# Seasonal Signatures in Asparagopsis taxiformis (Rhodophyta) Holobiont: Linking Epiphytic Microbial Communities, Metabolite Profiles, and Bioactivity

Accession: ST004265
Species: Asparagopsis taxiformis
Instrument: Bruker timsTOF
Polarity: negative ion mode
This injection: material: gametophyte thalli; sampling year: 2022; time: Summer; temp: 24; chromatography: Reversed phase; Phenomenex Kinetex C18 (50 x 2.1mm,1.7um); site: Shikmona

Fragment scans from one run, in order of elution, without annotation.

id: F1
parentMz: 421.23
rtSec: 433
productMz: [325.18,421.23]
y: [31,100]

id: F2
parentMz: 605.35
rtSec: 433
productMz: [126.91,131.04,255.24,256.24,349.12,605.35,605.36]
y: [61,38,100,36,31,50,56]

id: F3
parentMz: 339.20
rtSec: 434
productMz: [339.11,339.20]
y: [8,100]

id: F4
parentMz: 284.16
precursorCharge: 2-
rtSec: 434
productMz: [265.22,284.16,285.66,287.22,471.35,472.36]
y: [2,100,4,12,7,4]

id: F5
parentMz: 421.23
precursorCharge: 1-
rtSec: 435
productMz: [325.18,421.23,421.42]
y: [21,100,18]

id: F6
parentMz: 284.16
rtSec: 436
productMz: [284.16]
y: [100]

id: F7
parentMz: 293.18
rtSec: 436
productMz: [236.10,293.18]
y: [13,100]

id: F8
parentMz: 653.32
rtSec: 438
productMz: [397.14,653.32]
y: [20,100]

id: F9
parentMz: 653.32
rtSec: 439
productMz: [116.93,397.13,653.32]
y: [22,36,100]

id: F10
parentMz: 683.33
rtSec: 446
productMz: [116.93,126.90,339.20,683.33]
y: [30,75,49,100]

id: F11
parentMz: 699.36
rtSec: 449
productMz: [126.91,339.20,397.13,461.13,699.36]
y: [39,26,31,24,100]

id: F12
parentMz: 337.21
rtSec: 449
productMz: [337.20]
y: [100]

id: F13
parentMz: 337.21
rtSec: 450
productMz: [337.18,337.20]
y: [16,100]

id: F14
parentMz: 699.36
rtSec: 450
productMz: [312.29,339.20,397.14,699.36]
y: [25,34,32,100]

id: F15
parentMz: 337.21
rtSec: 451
productMz: [337.20]
y: [100]

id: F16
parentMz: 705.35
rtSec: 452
productMz: [126.91,705.32,705.35]
y: [27,16,100]

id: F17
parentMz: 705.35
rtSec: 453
productMz: [319.23,705.35]
y: [13,100]

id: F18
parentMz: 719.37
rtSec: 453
productMz: [126.91,179.03,214.83,339.20,340.20,341.19,719.37]
y: [32,14,16,22,15,13,100]

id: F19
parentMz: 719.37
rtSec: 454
productMz: [126.91,312.29,339.20,340.20,719.37]
y: [17,12,23,16,100]

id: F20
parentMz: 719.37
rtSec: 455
productMz: [126.91,339.20,340.21,719.37]
y: [26,21,13,100]

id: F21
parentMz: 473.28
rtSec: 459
productMz: [473.28]
y: [100]

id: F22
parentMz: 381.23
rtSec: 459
productMz: [365.16,381.23]
y: [25,100]

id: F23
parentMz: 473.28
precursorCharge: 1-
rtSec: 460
productMz: [219.08,473.28]
y: [14,100]

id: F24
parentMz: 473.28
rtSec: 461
productMz: [126.91,473.28,473.38,473.40]
y: [33,100,19,12]

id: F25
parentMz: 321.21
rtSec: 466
productMz: [321.21]
y: [100]

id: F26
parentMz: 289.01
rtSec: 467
productMz: [126.90,289.01]
y: [100,19]

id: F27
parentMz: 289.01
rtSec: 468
productMz: [126.91,228.20,289.01]
y: [100,17,18]

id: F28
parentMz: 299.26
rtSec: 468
productMz: [221.07,299.20,299.26]
y: [13,100,4]

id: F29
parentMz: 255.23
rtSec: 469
productMz: [255.23]
y: [100]

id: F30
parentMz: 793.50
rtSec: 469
productMz: [126.91]
y: [100]

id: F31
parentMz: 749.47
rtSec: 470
productMz: [126.91]
y: [100]

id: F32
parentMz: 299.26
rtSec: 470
productMz: [221.07,299.20]
y: [11,100]

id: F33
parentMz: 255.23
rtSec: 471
productMz: [237.22,255.23]
y: [7,100]

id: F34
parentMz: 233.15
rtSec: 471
productMz: [233.16]
y: [100]

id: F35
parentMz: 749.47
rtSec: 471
productMz: [126.91,531.84]
y: [94,100]

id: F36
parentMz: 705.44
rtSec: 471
productMz: [126.91]
y: [100]

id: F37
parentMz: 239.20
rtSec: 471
productMz: [221.07,239.20]
y: [96,100]

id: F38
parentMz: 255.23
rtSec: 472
productMz: [255.23]
y: [100]

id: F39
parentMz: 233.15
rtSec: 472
productMz: [233.16]
y: [100]

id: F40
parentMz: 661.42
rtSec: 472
productMz: [126.91]
y: [100]

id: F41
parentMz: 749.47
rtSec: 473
productMz: [126.91,205.16]
y: [74,100]

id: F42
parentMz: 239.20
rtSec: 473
productMz: [191.99,221.06,221.07,239.20]
y: [71,73,92,100]

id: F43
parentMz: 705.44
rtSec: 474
productMz: [705.40]
y: [100]

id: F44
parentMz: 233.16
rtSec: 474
productMz: [233.16]
y: [100]

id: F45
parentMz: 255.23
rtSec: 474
productMz: [255.23]
y: [100]

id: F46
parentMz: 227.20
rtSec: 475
productMz: [227.20]
y: [100]

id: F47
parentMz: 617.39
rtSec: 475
productMz: [255.23]
y: [100]

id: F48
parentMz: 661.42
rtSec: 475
productMz: [255.24]
y: [100]

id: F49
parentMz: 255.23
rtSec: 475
productMz: [255.23]
y: [100]

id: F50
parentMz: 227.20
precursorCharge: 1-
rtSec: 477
productMz: [227.20]
y: [100]

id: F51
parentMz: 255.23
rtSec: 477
productMz: [255.23]
y: [100]

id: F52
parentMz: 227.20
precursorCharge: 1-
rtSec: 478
productMz: [126.90,227.20]
y: [2,100]

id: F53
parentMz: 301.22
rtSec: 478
productMz: [255.23,301.21]
y: [73,100]

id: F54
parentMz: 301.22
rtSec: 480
productMz: [161.13]
y: [100]

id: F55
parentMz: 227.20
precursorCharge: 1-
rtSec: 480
productMz: [227.20]
y: [100]

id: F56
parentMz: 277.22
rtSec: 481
productMz: [277.22]
y: [100]

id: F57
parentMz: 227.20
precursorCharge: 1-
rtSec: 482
productMz: [227.20]
y: [100]

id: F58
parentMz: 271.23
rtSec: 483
productMz: [225.22,225.24,226.22,271.23]
y: [100,21,16,59]

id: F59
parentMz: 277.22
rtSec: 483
productMz: [277.22]
y: [100]

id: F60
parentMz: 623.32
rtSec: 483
productMz: [126.91]
y: [100]

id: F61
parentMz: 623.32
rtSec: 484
productMz: [126.91,255.24]
y: [100,38]

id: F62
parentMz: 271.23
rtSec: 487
productMz: [225.22,271.23]
y: [100,46]

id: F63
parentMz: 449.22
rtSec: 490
productMz: [108.99,449.33]
y: [100,93]

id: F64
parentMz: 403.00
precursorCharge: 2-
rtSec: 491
productMz: [114.93,347.05,349.54,366.03,384.02,385.02,403.01,653.10,689.09,769.04]
y: [74,46,57,45,87,100,49,72,68,51]

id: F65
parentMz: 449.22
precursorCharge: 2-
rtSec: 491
productMz: [126.91,447.27,449.33]
y: [69,100,64]

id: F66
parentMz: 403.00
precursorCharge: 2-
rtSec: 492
productMz: [366.03,384.02,385.01,386.02,652.11,653.11,687.08,689.08,691.08,692.08]
y: [51,100,81,46,58,56,43,81,92,53]

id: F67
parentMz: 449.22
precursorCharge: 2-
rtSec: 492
productMz: [126.90,363.19,405.28,449.33]
y: [76,89,74,100]

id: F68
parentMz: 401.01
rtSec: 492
productMz: [283.27]
y: [100]

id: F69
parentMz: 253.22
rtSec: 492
productMz: [253.22]
y: [100]

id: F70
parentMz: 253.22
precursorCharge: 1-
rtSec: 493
productMz: [253.22]
y: [100]

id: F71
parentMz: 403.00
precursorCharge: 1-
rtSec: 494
productMz: [114.93]
y: [100]

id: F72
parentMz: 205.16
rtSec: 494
productMz: [142.21,205.16]
y: [6,100]

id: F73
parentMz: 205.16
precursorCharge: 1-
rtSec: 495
productMz: [189.12,205.16]
y: [2,100]

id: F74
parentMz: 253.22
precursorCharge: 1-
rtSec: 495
productMz: [253.22]
y: [100]

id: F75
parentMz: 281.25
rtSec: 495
productMz: [281.25]
y: [100]

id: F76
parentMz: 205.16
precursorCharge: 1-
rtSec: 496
productMz: [189.13,205.16]
y: [2,100]

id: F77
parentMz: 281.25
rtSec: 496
productMz: [152.10,263.24,281.25]
y: [24,25,100]

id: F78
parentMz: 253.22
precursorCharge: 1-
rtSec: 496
productMz: [253.22]
y: [100]

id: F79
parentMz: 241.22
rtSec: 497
productMz: [199.49,222.07,241.22]
y: [22,33,100]

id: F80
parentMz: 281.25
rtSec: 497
productMz: [281.25]
y: [100]

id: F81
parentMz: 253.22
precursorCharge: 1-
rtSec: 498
productMz: [244.11,253.22]
y: [4,100]

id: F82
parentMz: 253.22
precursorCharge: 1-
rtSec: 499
productMz: [235.21,253.22]
y: [5,100]

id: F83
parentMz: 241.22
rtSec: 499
productMz: [241.22]
y: [100]

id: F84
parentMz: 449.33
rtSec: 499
productMz: [363.19,449.33]
y: [7,100]

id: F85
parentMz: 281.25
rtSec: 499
productMz: [281.25]
y: [100]

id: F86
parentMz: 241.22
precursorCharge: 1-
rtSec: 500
productMz: [241.22]
y: [100]

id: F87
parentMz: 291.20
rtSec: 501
productMz: [291.20]
y: [100]

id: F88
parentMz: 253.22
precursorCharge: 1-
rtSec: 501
productMz: [165.08,253.22]
y: [5,100]

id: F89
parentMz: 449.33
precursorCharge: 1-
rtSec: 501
productMz: [363.19,433.26,449.33]
y: [6,6,100]

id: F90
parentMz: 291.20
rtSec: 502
productMz: [220.15,291.20]
y: [42,100]

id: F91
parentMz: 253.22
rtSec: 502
productMz: [253.22]
y: [100]

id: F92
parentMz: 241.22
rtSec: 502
productMz: [241.22]
y: [100]

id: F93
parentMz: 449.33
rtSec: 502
productMz: [433.26,449.33]
y: [12,100]

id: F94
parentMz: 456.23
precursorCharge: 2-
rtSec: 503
productMz: [365.17,407.27,408.27,409.26]
y: [38,100,89,50]

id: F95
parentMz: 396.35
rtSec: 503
productMz: [130.09,396.35]
y: [100,45]

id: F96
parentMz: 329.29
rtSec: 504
productMz: [295.25,311.28,313.26,329.29]
y: [4,6,11,100]

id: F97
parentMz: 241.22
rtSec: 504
productMz: [241.22]
y: [100]

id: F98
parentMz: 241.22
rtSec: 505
productMz: [241.22]
y: [100]

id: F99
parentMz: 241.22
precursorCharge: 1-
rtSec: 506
productMz: [241.22]
y: [100]

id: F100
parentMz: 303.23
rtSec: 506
productMz: [219.09,242.22,289.16,303.24]
y: [99,100,33,84]
